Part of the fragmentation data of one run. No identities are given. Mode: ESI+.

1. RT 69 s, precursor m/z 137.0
```text
    90.5 33
    98.0 35
    99.5 19
    100.0 6
    106.5 6
    107.0 100
    107.5 6
    108.5 12
    109.0 6
    114.5 6
    115.0 10
    116.0 43
    118.5 6
    125.0 8
    127.5 8
    131.5 6
    134.9 9
    135.0 10
```

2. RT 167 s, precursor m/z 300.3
```text
    140.1 8
    166.6 6
    171.1 10
    208.0 5
    210.0 5
    218.4 6
    219.1 7
    220.1 12
    231.0 5
    233.1 6
    235.2 5
    241.0 5
    249.2 5
    257.2 8
    291.1 5
    292.9 7
    300.2 8
    300.3 100
```

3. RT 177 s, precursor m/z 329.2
```text
    84.6 6
    87.3 5
    99.0 6
    168.0 5
    176.1 6
    209.0 6
    223.1 6
    229.1 6
    233.1 8
    234.1 7
    244.1 7
    260.6 6
    282.2 6
    288.0 7
    309.9 7
    327.1 6
    327.2 12
    329.2 100
```

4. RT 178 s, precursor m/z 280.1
```text
    143.0 9
    151.0 7
    178.6 8
    206.2 8
    208.0 8
    209.1 15
    210.1 11
    211.1 9
    219.3 7
    221.1 7
    224.1 12
    234.1 15
    251.1 8
    252.1 41
    262.1 28
    263.1 12
    278.2 7
    280.1 100
```

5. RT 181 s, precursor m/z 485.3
```text
    145.1 78
    147.1 69
    149.1 75
    213.1 68
    344.2 71
    366.0 68
    371.2 71
    381.4 81
    387.9 65
    392.1 71
    404.9 83
    405.5 76
    413.3 83
    414.6 71
    424.0 67
    448.3 96
    470.6 68
    485.2 100
```

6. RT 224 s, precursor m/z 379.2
```text
    87.2 7
    107.1 8
    153.3 10
    165.1 8
    181.9 7
    187.1 8
    193.1 7
    253.4 8
    262.0 7
    290.9 8
    305.9 8
    307.6 8
    309.2 9
    320.2 8
    377.2 11
    377.2 24
    379.2 10
    379.2 100
```

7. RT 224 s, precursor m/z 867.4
```text
    217.2 4
    321.5 5
    361.3 5
    386.9 5
    437.2 13
    453.2 100
    454.2 27
    455.2 20
    457.2 4
    518.5 6
    720.7 5
    724.2 7
    730.1 4
    750.7 5
    763.7 5
    798.7 5
    803.7 4
    820.3 6
```

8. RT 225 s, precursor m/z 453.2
```text
    195.8 2
    198.9 2
    224.9 3
    258.0 3
    259.0 2
    285.0 3
    299.8 3
    315.2 3
    325.9 3
    334.8 3
    351.0 3
    377.2 2
    388.2 2
    395.7 3
    410.4 3
    413.3 3
    453.2 100
    453.2 3
```

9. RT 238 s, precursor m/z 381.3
```text
    107.1 7
    108.0 8
    133.0 7
    167.6 8
    218.4 8
    244.0 10
    263.2 9
    277.9 8
    286.5 8
    293.9 8
    297.6 7
    302.9 8
    307.2 9
    318.9 7
    325.0 8
    379.2 13
    381.3 100
    381.3 7
```

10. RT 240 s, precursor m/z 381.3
```text
    150.1 6
    197.9 5
    255.2 6
    262.9 6
    281.2 5
    293.1 6
    306.2 5
    318.0 7
    319.5 5
    335.4 6
    340.2 6
    363.5 6
    365.1 6
    379.2 8
    379.2 21
    379.3 6
    381.2 6
    381.3 100
```

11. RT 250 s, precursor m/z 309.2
```text
    56.5 9
    107.1 20
    125.1 8
    129.1 9
    151.0 8
    153.1 10
    153.1 9
    157.1 9
    177.1 9
    223.1 13
    224.1 8
    233.2 10
    267.0 9
    273.2 13
    273.9 9
    291.2 100
    292.2 11
    293.2 14
```

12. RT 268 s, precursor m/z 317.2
```text
    163.0 11
    169.0 6
    175.0 5
    179.0 5
    181.0 5
    185.5 6
    213.2 5
    214.9 5
    228.4 5
    241.0 8
    241.9 5
    254.1 6
    262.9 6
    299.2 10
    300.2 8
    307.2 5
    317.2 5
    317.2 100
```

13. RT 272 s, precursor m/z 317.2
```text
    135.1 1
    177.9 1
    181.0 1
    182.0 1
    240.0 1
    241.0 1
    247.1 1
    248.1 1
    257.0 1
    259.8 1
    278.3 1
    299.0 1
    299.2 17
    300.2 4
    301.9 1
    315.2 2
    317.0 1
    317.2 100
```

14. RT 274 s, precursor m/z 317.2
```text
    69.9 1
    121.1 2
    163.0 1
    163.0 1
    230.9 1
    258.6 1
    275.2 1
    299.1 1
    299.2 15
    300.2 4
    301.2 1
    312.1 1
    313.6 1
    315.2 1
    315.2 2
    315.2 2
    315.3 1
    317.2 100
```

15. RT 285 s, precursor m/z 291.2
```text
    140.1 3
    163.0 3
    170.0 4
    183.4 3
    194.1 3
    201.0 4
    213.0 4
    214.9 4
    230.9 5
    238.9 4
    256.4 4
    266.2 3
    272.9 4
    273.1 3
    289.2 6
    291.1 3
    291.1 4
    291.2 100
```

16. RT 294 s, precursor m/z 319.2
```text
    107.4 8
    120.3 9
    155.0 10
    163.0 19
    167.1 9
    176.1 9
    181.0 8
    216.2 8
    240.0 11
    241.0 11
    265.9 12
    269.5 8
    278.0 11
    287.7 10
    308.0 9
    317.2 37
    319.2 10
    319.2 100
```

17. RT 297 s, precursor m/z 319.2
```text
    99.9 5
    163.0 4
    165.9 6
    201.9 4
    207.2 4
    218.4 4
    218.9 4
    233.0 5
    236.0 5
    237.2 4
    262.1 5
    273.2 4
    279.2 5
    287.1 5
    289.0 4
    311.0 5
    317.2 12
    319.2 100
```

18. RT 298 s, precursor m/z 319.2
```text
    68.6 6
    117.6 7
    122.1 6
    129.1 6
    199.0 6
    228.0 7
    235.1 7
    241.0 18
    243.0 7
    246.1 6
    269.9 8
    276.0 7
    297.0 7
    299.2 7
    302.2 7
    317.2 15
    319.2 7
    319.2 100
```

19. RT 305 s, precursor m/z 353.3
```text
    76.2 6
    147.1 7
    178.1 7
    202.1 6
    220.9 6
    225.1 6
    273.2 6
    284.9 7
    288.9 7
    290.9 8
    308.0 8
    312.9 7
    320.2 6
    328.5 8
    331.9 6
    351.3 8
    353.2 8
    353.3 100
```

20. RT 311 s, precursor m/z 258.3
```text
    131.1 8
    148.6 9
    157.0 8
    162.7 9
    163.0 8
    168.8 10
    181.4 9
    198.0 24
    222.1 9
    236.0 8
    237.0 8
    239.6 10
    244.5 8
    256.3 11
    256.3 14
    258.0 14
    258.1 9
    258.3 100
```

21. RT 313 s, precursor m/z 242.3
```text
    107.1 5
    108.5 6
    112.6 4
    128.9 5
    163.0 13
    167.1 6
    184.1 6
    198.1 5
    200.6 5
    201.6 6
    209.5 6
    216.9 5
    219.1 5
    222.1 5
    230.9 5
    240.2 6
    242.2 6
    242.3 100
```

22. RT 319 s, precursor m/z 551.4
```text
    105.0 6
    167.0 6
    217.1 8
    251.1 7
    263.1 34
    267.1 6
    269.1 9
    281.1 30
    282.2 12
    295.2 35
    299.2 13
    313.2 40
    331.2 10
    475.4 7
    478.3 6
    536.9 8
    551.3 6
    551.4 100
```

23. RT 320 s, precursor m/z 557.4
```text
    184.2 6
    271.1 6
    279.2 8
    281.2 6
    297.2 6
    299.2 6
    301.2 100
    302.2 17
    304.2 7
    317.2 7
    323.1 6
    369.2 6
    378.4 6
    461.2 7
    473.3 6
    474.3 6
    537.4 11
    557.5 7
```

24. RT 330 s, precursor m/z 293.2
```text
    46.3 6
    74.4 7
    121.1 5
    135.1 10
    160.1 6
    183.1 5
    197.0 6
    221.2 5
    235.0 5
    259.2 6
    260.9 6
    268.7 6
    275.2 16
    277.2 12
    289.0 6
    291.2 27
    293.1 6
    293.2 100
```

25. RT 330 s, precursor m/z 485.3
```text
    97.6 6
    155.4 5
    169.0 6
    239.3 6
    259.2 6
    327.2 6
    334.9 6
    335.8 5
    337.1 6
    353.9 6
    372.1 6
    372.3 36
    373.2 16
    392.8 6
    428.8 5
    443.1 6
    485.2 6
    485.3 100
```

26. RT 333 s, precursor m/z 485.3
```text
    148.0 1
    326.9 1
    343.1 1
    354.8 1
    372.3 21
    373.3 6
    374.3 1
    392.0 1
    406.2 1
    419.2 1
    421.2 1
    428.9 1
    445.3 1
    447.5 1
    454.7 1
    483.2 1
    485.2 1
    485.3 100
```

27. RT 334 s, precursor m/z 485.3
```text
    134.1 2
    161.6 1
    184.1 1
    201.4 2
    202.9 2
    214.7 1
    237.2 1
    371.6 1
    372.2 28
    372.9 1
    373.3 10
    403.1 2
    421.2 1
    446.9 2
    452.0 2
    452.4 1
    485.2 2
    485.3 100
```

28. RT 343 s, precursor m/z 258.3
```text
    53.2 10
    123.1 9
    149.1 9
    151.1 9
    166.9 10
    170.0 10
    174.1 9
    198.1 11
    205.2 10
    215.8 9
    216.1 14
    237.6 9
    239.2 9
    241.3 10
    245.1 10
    256.3 11
    256.3 17
    258.3 100
```

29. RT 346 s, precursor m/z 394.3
```text
    169.0 5
    241.0 5
    271.1 5
    277.2 5
    295.2 8
    297.1 4
    310.6 5
    317.2 25
    318.2 6
    319.2 6
    323.8 4
    333.2 4
    338.2 5
    350.9 4
    351.2 7
    379.6 5
    392.7 5
    394.3 100
```

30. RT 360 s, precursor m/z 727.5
```text
    141.2 6
    165.1 6
    374.2 6
    429.2 6
    469.1 6
    523.8 6
    578.8 7
    590.7 6
    596.7 6
    599.6 6
    609.3 6
    653.0 8
    654.3 6
    658.4 6
    660.2 8
    679.5 6
    727.5 100
    727.5 9
```

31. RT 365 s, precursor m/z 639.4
```text
    142.1 3
    199.1 3
    294.2 3
    325.9 3
    332.8 3
    423.0 3
    446.7 3
    478.8 3
    506.8 3
    524.0 3
    531.9 4
    542.3 3
    552.2 3
    596.1 3
    621.4 3
    639.1 3
    639.4 100
    639.5 3
```

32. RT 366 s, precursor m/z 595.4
```text
    104.7 4
    126.2 4
    135.1 4
    227.0 4
    243.9 4
    251.2 3
    287.1 4
    289.2 4
    301.1 4
    309.8 4
    352.9 3
    450.1 5
    495.3 5
    546.0 4
    550.0 4
    551.2 4
    593.0 4
    595.4 100
```

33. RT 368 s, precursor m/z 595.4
```text
    232.1 3
    243.1 3
    289.1 3
    303.1 3
    319.1 3
    386.2 3
    394.5 3
    473.3 4
    478.8 3
    502.7 3
    510.8 3
    522.5 3
    582.4 3
    592.4 3
    595.1 3
    595.4 100
    595.5 4
    595.6 3
```

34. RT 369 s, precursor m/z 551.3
```text
    156.1 4
    186.1 4
    200.1 5
    221.0 4
    301.1 8
    357.9 5
    359.8 4
    454.0 4
    465.2 6
    466.2 5
    471.0 6
    506.2 5
    511.3 4
    514.9 4
    521.8 4
    551.4 100
    551.5 4
    551.5 4
```

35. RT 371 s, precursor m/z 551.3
```text
    247.2 2
    287.9 3
    382.4 3
    426.8 3
    439.8 3
    464.0 3
    466.2 4
    466.4 3
    467.3 5
    474.8 2
    475.0 3
    493.3 3
    496.8 3
    531.4 3
    538.8 3
    548.5 3
    549.2 5
    551.4 100
```

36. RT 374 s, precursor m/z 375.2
```text
    177.0 5
    218.1 5
    249.1 6
    250.9 6
    276.9 7
    286.8 7
    287.0 7
    292.9 6
    313.5 6
    325.2 6
    325.5 7
    331.2 7
    351.2 6
    354.2 6
    356.9 6
    369.2 6
    374.9 8
    375.2 100
```

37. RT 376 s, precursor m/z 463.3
```text
    127.0 3
    155.1 3
    171.1 4
    227.2 3
    243.0 3
    267.8 3
    270.4 3
    281.1 3
    281.1 3
    348.7 3
    365.3 3
    370.6 3
    375.9 4
    384.4 4
    398.8 3
    422.2 3
    461.3 4
    463.3 100
```

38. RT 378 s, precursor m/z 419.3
```text
    74.3 3
    240.0 4
    310.9 4
    312.1 4
    320.2 5
    323.3 3
    334.2 4
    343.4 4
    344.2 3
    351.6 4
    368.9 3
    371.2 4
    375.5 4
    382.7 3
    401.3 5
    416.4 7
    419.2 14
    419.3 100
```

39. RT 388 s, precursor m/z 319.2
```text
    82.1 4
    84.3 4
    119.3 4
    129.6 5
    197.0 4
    202.9 5
    204.4 4
    227.0 6
    249.9 4
    263.2 4
    269.0 5
    276.0 4
    280.6 4
    285.1 4
    313.6 4
    314.9 6
    317.1 4
    319.2 100
```

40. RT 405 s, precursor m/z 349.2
```text
    52.9 7
    168.1 7
    188.0 9
    216.9 7
    226.2 8
    236.5 9
    250.2 7
    267.0 7
    273.1 7
    280.4 7
    282.9 11
    307.2 8
    307.9 8
    315.3 7
    331.9 8
    333.3 11
    349.2 100
    349.3 12
```

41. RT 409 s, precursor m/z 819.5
```text
    85.0 8
    218.9 8
    314.2 11
    316.2 39
    317.2 14
    430.3 14
    543.3 9
    622.4 16
    640.4 11
    647.3 10
    658.4 14
    659.4 10
    681.9 9
    716.1 9
    727.2 8
    734.7 9
    817.5 14
    819.5 100
```

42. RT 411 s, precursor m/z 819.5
```text
    203.1 5
    210.1 9
    249.1 6
    316.2 47
    317.2 13
    318.2 5
    430.3 14
    491.4 5
    511.4 7
    543.3 21
    596.3 6
    622.4 6
    640.4 7
    658.4 22
    659.4 9
    749.3 7
    817.5 7
    819.5 100
```

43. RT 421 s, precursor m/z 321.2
```text
    164.8 8
    210.1 7
    222.1 6
    223.2 6
    226.9 11
    234.0 9
    262.0 9
    266.9 9
    271.1 10
    277.1 8
    290.5 7
    292.4 7
    293.0 8
    299.1 8
    300.2 6
    319.2 15
    321.1 7
    321.2 100
```

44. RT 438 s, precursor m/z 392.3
```text
    149.0 7
    165.1 5
    178.1 9
    179.1 7
    206.1 6
    220.2 14
    221.2 44
    222.2 9
    236.2 15
    250.2 15
    262.2 6
    263.7 4
    276.2 5
    347.3 6
    374.3 42
    375.3 7
    390.2 4
    392.3 100
```

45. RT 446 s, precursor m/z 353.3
```text
    48.0 4
    100.4 4
    109.1 4
    142.2 5
    156.2 6
    196.2 4
    197.2 4
    209.2 7
    210.2 8
    211.2 6
    226.2 5
    288.9 4
    307.0 4
    327.4 4
    332.9 5
    335.3 9
    350.8 4
    353.3 100
```

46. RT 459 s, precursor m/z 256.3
```text
    111.1 5
    127.1 6
    130.5 5
    136.4 7
    137.1 5
    161.8 5
    188.0 7
    194.4 6
    196.0 6
    198.9 7
    203.1 5
    203.5 8
    213.9 6
    214.9 5
    230.9 5
    233.6 8
    242.6 6
    256.3 100
```

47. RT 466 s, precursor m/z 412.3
```text
    60.8 5
    145.9 5
    165.1 5
    191.0 6
    220.9 5
    234.2 5
    249.1 5
    298.4 5
    309.2 5
    318.2 5
    335.2 5
    351.9 5
    376.3 100
    377.3 31
    378.4 5
    389.9 5
    393.3 6
    412.3 53
```

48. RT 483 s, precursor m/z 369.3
```text
    100.1 4
    186.9 5
    244.9 4
    255.2 4
    288.9 5
    310.2 5
    323.3 6
    325.9 5
    328.0 4
    345.0 5
    348.4 4
    358.1 5
    367.1 6
    367.2 4
    367.3 4
    369.1 4
    369.3 19
    369.3 100
```

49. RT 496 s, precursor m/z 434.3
```text
    177.0 6
    192.8 6
    229.0 9
    274.3 6
    278.9 5
    280.2 7
    289.2 6
    290.0 8
    294.9 7
    300.4 6
    301.2 5
    320.0 6
    325.9 7
    335.3 6
    339.1 6
    359.9 6
    401.3 7
    434.3 100
```

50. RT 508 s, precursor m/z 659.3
```text
    133.1 6
    151.1 6
    226.9 9
    243.9 6
    339.3 11
    347.3 6
    360.3 6
    410.9 6
    456.8 8
    456.9 8
    466.5 6
    548.9 6
    578.7 7
    597.7 6
    618.1 6
    636.3 6
    659.3 100
    659.5 6
```

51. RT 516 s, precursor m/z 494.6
```text
    59.5 5
    210.1 5
    215.1 5
    220.9 6
    226.9 7
    242.3 5
    243.3 5
    251.0 6
    270.6 5
    288.9 12
    335.3 5
    350.9 6
    356.9 6
    403.0 5
    473.1 5
    473.6 7
    494.6 100
    494.8 5
```

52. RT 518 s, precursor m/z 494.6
```text
    60.2 4
    226.9 6
    231.0 3
    242.3 3
    244.1 4
    270.3 3
    282.9 4
    288.9 5
    289.1 4
    293.2 3
    313.2 3
    356.9 3
    364.9 3
    415.9 4
    451.4 3
    478.4 3
    488.4 4
    494.6 100
```

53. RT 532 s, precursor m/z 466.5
```text
    127.1 6
    175.1 5
    223.1 6
    239.2 6
    278.4 7
    327.3 5
    330.9 6
    365.3 7
    387.2 5
    430.9 5
    460.2 5
    464.3 8
    466.3 5
    466.4 7
    466.5 6
    466.5 100
    466.6 5
    466.8 6
```

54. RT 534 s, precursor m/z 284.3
```text
    46.6 5
    103.1 5
    110.9 6
    113.6 7
    117.1 5
    130.1 6
    174.0 6
    192.6 8
    194.7 5
    196.9 6
    258.4 6
    263.2 7
    267.5 6
    282.3 9
    284.1 5
    284.3 100
```

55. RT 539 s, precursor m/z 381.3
```text
    51.7 2
    109.1 4
    127.1 3
    133.1 3
    196.1 3
    197.9 3
    226.9 4
    243.9 2
    248.9 3
    269.1 2
    279.8 3
    301.2 3
    304.5 3
    327.9 3
    344.2 3
    365.3 2
    378.3 3
    381.3 100
```

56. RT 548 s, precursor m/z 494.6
```text
    184.9 4
    242.3 9
    250.9 7
    270.3 5
    279.1 5
    288.9 12
    303.1 4
    310.8 6
    349.3 4
    362.9 5
    381.3 5
    384.3 5
    455.1 4
    489.1 4
    492.4 4
    494.4 4
    494.6 100
    494.8 5
```

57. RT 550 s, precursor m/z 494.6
```text
    132.1 3
    159.0 7
    220.9 3
    226.9 9
    242.3 5
    268.7 3
    325.2 3
    326.6 3
    340.4 3
    358.6 3
    359.2 3
    371.7 3
    381.3 5
    383.9 3
    424.9 3
    457.7 3
    485.9 4
    494.6 100
```

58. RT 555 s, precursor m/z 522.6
```text
    184.9 6
    242.9 5
    252.9 10
    298.2 6
    317.9 6
    345.8 7
    375.8 5
    393.9 6
    428.9 5
    439.1 9
    448.8 5
    479.3 18
    479.3 5
    519.3 6
    520.6 13
    520.7 7
    522.5 12
    522.6 100
```

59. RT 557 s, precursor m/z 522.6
```text
    111.0 4
    184.9 4
    185.1 5
    252.9 5
    310.9 4
    320.9 4
    353.1 4
    362.9 4
    368.1 4
    389.3 4
    455.3 4
    480.3 5
    480.8 5
    490.9 4
    519.8 4
    520.3 4
    522.2 5
    522.6 100
```

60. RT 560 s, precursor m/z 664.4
```text
    100.2 11
    185.9 10
    219.1 9
    227.0 14
    288.9 14
    311.9 12
    332.1 10
    389.9 10
    424.9 14
    430.9 11
    498.9 18
    560.9 11
    618.3 9
    661.5 12
    662.4 10
    662.5 11
    662.6 11
    664.4 100
```

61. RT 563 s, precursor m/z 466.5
```text
    129.0 2
    156.1 2
    203.0 3
    215.3 3
    270.3 2
    304.1 3
    308.0 2
    342.0 2
    367.9 3
    390.3 3
    400.3 3
    409.1 3
    419.2 2
    448.3 2
    463.9 3
    466.3 3
    466.5 100
    466.9 3
```

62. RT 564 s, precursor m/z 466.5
```text
    160.1 3
    176.1 2
    196.0 3
    243.3 2
    244.9 2
    247.9 2
    306.3 3
    330.9 2
    333.1 3
    407.3 3
    429.0 2
    449.4 3
    463.2 3
    463.9 3
    466.3 3
    466.4 2
    466.5 100
    466.8 4
```

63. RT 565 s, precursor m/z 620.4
```text
    62.3 9
    137.7 10
    159.0 11
    195.2 10
    227.0 14
    254.1 9
    263.1 10
    292.9 10
    323.0 11
    333.2 10
    522.6 9
    601.9 9
    617.2 9
    617.4 12
    617.5 10
    617.9 21
    618.4 14
    620.4 100
```

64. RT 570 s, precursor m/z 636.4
```text
    159.0 5
    226.9 9
    228.0 5
    294.9 3
    327.2 5
    330.1 3
    331.2 3
    362.9 10
    430.9 19
    457.5 4
    500.9 4
    529.8 3
    567.0 3
    598.4 3
    598.9 7
    599.4 4
    633.4 7
    636.4 100
```

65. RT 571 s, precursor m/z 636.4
```text
    139.0 4
    159.0 8
    210.1 5
    227.0 11
    245.1 5
    327.0 5
    362.9 11
    364.9 5
    430.9 11
    431.9 6
    498.9 6
    595.9 5
    598.9 10
    599.4 5
    633.4 5
    636.4 100
    636.5 5
    636.6 4
```

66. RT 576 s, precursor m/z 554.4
```text
    133.1 6
    202.1 5
    226.9 7
    252.9 5
    287.2 5
    348.9 5
    372.9 6
    420.9 5
    424.8 7
    433.8 5
    437.2 5
    486.8 6
    508.9 6
    511.3 6
    543.4 6
    552.4 5
    554.4 100
    554.7 5
```

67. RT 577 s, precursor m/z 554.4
```text
    135.1 6
    227.0 7
    265.2 6
    298.0 6
    334.0 6
    364.2 7
    371.9 5
    483.3 6
    486.3 5
    496.3 5
    507.0 6
    543.4 6
    543.9 13
    544.9 5
    551.6 5
    552.4 5
    554.3 6
    554.4 100
```

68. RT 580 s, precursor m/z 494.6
```text
    166.1 1
    227.0 6
    242.3 4
    263.3 1
    270.3 3
    288.9 3
    294.9 1
    318.9 1
    425.2 1
    430.9 2
    447.7 1
    454.8 1
    492.4 1
    492.5 2
    493.0 1
    494.3 1
    494.6 100
    494.9 1
```

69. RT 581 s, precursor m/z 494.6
```text
    51.4 1
    103.4 1
    159.0 2
    190.9 1
    220.1 1
    227.0 3
    270.3 2
    287.6 1
    288.9 2
    310.9 1
    381.3 1
    382.3 1
    411.7 1
    413.6 1
    414.7 1
    446.9 1
    492.6 2
    494.6 100
```

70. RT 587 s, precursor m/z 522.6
```text
    155.1 3
    211.3 3
    252.9 3
    270.3 3
    320.9 5
    388.9 5
    391.2 2
    415.0 2
    464.8 2
    467.3 2
    488.8 2
    490.8 2
    519.4 3
    520.5 4
    520.6 4
    520.6 3
    522.6 100
    522.7 3
```

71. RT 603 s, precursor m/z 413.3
```text
    117.3 4
    175.9 4
    199.2 4
    211.6 5
    267.2 4
    274.3 4
    285.3 5
    298.9 4
    301.1 11
    329.6 4
    360.6 5
    371.2 5
    410.5 15
    410.8 6
    411.3 7
    411.5 12
    413.1 10
    413.3 100
```

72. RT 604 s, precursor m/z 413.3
```text
    47.0 7
    109.1 10
    137.1 6
    147.1 6
    267.3 10
    268.3 8
    279.9 6
    301.1 8
    303.2 6
    344.9 6
    371.2 9
    379.3 8
    396.4 14
    410.5 23
    411.2 6
    411.4 6
    411.5 22
    413.3 100
```

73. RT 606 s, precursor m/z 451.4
```text
    174.0 5
    179.1 4
    184.9 5
    223.6 5
    228.0 4
    244.9 6
    267.9 5
    286.3 5
    316.0 6
    319.0 6
    336.8 5
    381.3 5
    385.2 6
    394.3 5
    413.3 18
    446.6 4
    449.3 5
    451.4 100
```

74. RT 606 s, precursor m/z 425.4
```text
    129.0 7
    153.7 5
    159.0 8
    184.9 7
    211.2 5
    245.0 5
    288.9 6
    319.9 6
    341.2 5
    341.3 5
    357.2 6
    382.8 6
    386.8 6
    423.3 7
    425.3 10
    425.4 100
```

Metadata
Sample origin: Cyanobacteria
Acquired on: maXis
Preparation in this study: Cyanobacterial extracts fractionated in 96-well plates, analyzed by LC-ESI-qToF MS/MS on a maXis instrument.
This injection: method: LC-ESI-qToF MS/MS, maXis
Project: Cyanobacteria
Repository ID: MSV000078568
